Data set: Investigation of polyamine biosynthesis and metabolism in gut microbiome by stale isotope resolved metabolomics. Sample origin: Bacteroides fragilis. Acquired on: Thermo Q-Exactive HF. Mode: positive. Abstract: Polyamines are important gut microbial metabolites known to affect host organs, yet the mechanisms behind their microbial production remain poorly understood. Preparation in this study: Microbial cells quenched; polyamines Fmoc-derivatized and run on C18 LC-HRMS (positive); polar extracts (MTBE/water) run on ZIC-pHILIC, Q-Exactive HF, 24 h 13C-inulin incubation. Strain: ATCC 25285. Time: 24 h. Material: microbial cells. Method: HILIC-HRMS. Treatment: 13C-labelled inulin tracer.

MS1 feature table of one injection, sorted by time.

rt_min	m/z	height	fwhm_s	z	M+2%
3.07	760.2204	2.5e5	39	-	-
3.07	418.3892	2.2e5	42	-	-
3.07	462.2900	2.2e5	19	-	-
3.08	318.3004	2.2e6	55	-	-
3.08	647.4589	1.1e6	61	-	-
3.08	226.1803	9.0e5	57	-	-
3.08	244.1910	8.6e5	60	-	-
3.08	278.1858	8.3e5	60	-	-
3.08	281.2671	5.8e5	48	-	-
3.08	532.4397	5.7e5	47	1	-
3.08	391.4948	5.4e5	13	-	-
3.08	330.2639	4.7e5	41	-	-
3.08	375.3665	4.4e5	49	-	-
3.08	536.5768	3.7e5	54	-	-
3.08	362.3266	3.6e5	54	-	-
3.08	565.5670	3.5e5	26	1	-
3.08	403.3977	3.1e5	18	-	-
3.08	434.2446	2.9e5	15	-	-
3.08	229.0405	2.5e5	28	-	-
3.08	198.1855	2.1e5	28	-	-
3.09	680.4804	9.5e5	46	1	-
3.09	230.0484	8.9e5	45	-	-
3.09	286.2742	4.2e5	42	-	-
3.09	537.5357	3.4e5	34	1	-
3.09	313.3973	2.8e5	14	-	-
3.09	242.1751	2.6e5	7	-	-
3.09	230.1029	2.5e5	48	-	-
3.10	310.3105	9.8e5	77	-	-
3.10	354.3369	2.1e5	51	-	-
3.13	296.2586	2.7e5	47	-	-
3.14	663.4539	3.5e5	39	-	-
3.14	200.1647	2.5e5	50	-	-
3.14	338.3175	2.4e5	16	-	-
3.16	619.6139	7.5e5	47	-	-
3.16	621.6291	3.9e5	32	1	-
3.16	593.5982	3.8e5	36	-	-
3.16	313.5978	3.7e5	5	-	-
3.16	370.2339	3.2e5	10	-	-
3.16	128.0708	3.0e5	86	-	-
3.17	340.3483	9.8e5	73	-	-
3.17	362.9868	4.6e5	23	2	-
3.17	427.2654	4.4e5	39	-	-
3.17	157.0973	2.8e5	63	-	-
3.18	319.3038	4.3e5	53	-	-
3.18	143.0817	2.3e5	61	-	-
3.19	356.3717	4.3e5	78	-	-
3.20	134.0272	5.0e5	50	-	-
3.20	461.3586	3.7e5	23	-	-
3.20	173.1367	3.6e5	39	-	-
3.20	246.1324	3.0e5	47	-	-
3.21	311.3139	2.2e5	70	-	-
3.28	86.0970	1.7e6	15	-	-
3.28	275.2776	1.2e6	79	-	-
3.28	413.3740	4.8e5	30	1	-
3.28	363.2377	4.1e5	4	-	-
3.34	86.0970	1.9e6	4	-	-
3.39	208.0641	5.9e5	22	-	-
3.40	347.2270	3.1e5	6	-	-
3.41	252.1091	3.0e5	48	-	-
3.43	86.0970	2.6e6	5	-	-
3.44	158.0636	3.2e5	28	-	-
3.46	261.1235	1.1e6	19	-	-
3.46	185.0923	8.3e5	60	-	-
3.46	181.0973	2.5e5	16	-	-
3.47	169.0973	1.7e6	64	1	-
3.47	167.0816	3.3e5	12	-	-
3.47	277.1185	2.2e5	36	-	-
3.47	132.1076	2.2e5	8	-	-
3.48	130.0865	7.0e5	45	-	-
3.48	267.1454	2.3e5	15	-	-
3.49	146.1177	2.5e5	45	-	-
3.51	132.1078	2.1e5	6	-	-
3.53	211.1080	4.6e5	21	-	-
3.54	396.3950	4.8e5	52	-	-
3.58	134.0814	1.1e6	43	-	-
3.58	237.1347	1.0e6	58	-	-
3.58	139.0503	7.3e5	48	-	-
3.58	269.1609	5.0e5	14	-	-
3.58	206.1389	4.5e5	19	-	-
3.58	360.2128	3.3e5	14	-	-
3.58	172.0065	2.9e5	15	-	-
3.58	242.1501	2.2e5	24	-	-
3.59	123.0556	4.4e5	40	-	-
3.59	213.1065	3.4e5	19	-	-
3.59	317.1820	2.1e5	18	-	-
3.61	216.1425	6.9e5	16	-	-
3.62	209.1035	2.1e6	27	1	-
3.62	251.1504	1.9e6	59	-	-
3.62	199.1079	1.8e6	62	1	-
3.62	162.1126	1.6e6	22	-	-
3.62	150.0585	1.4e6	24	-	-
3.62	176.0378	7.3e5	17	-	-
3.62	144.1021	4.5e5	50	-	-
3.62	228.1345	3.2e5	24	-	-
3.62	226.1187	2.6e5	19	-	-
3.62	168.1133	2.2e5	59	-	-
3.63	469.4366	2.7e6	26	1	8
3.63	155.0816	2.5e6	61	1	-
3.63	336.3262	1.4e6	79	-	-
3.63	298.0969	4.4e5	37	-	-
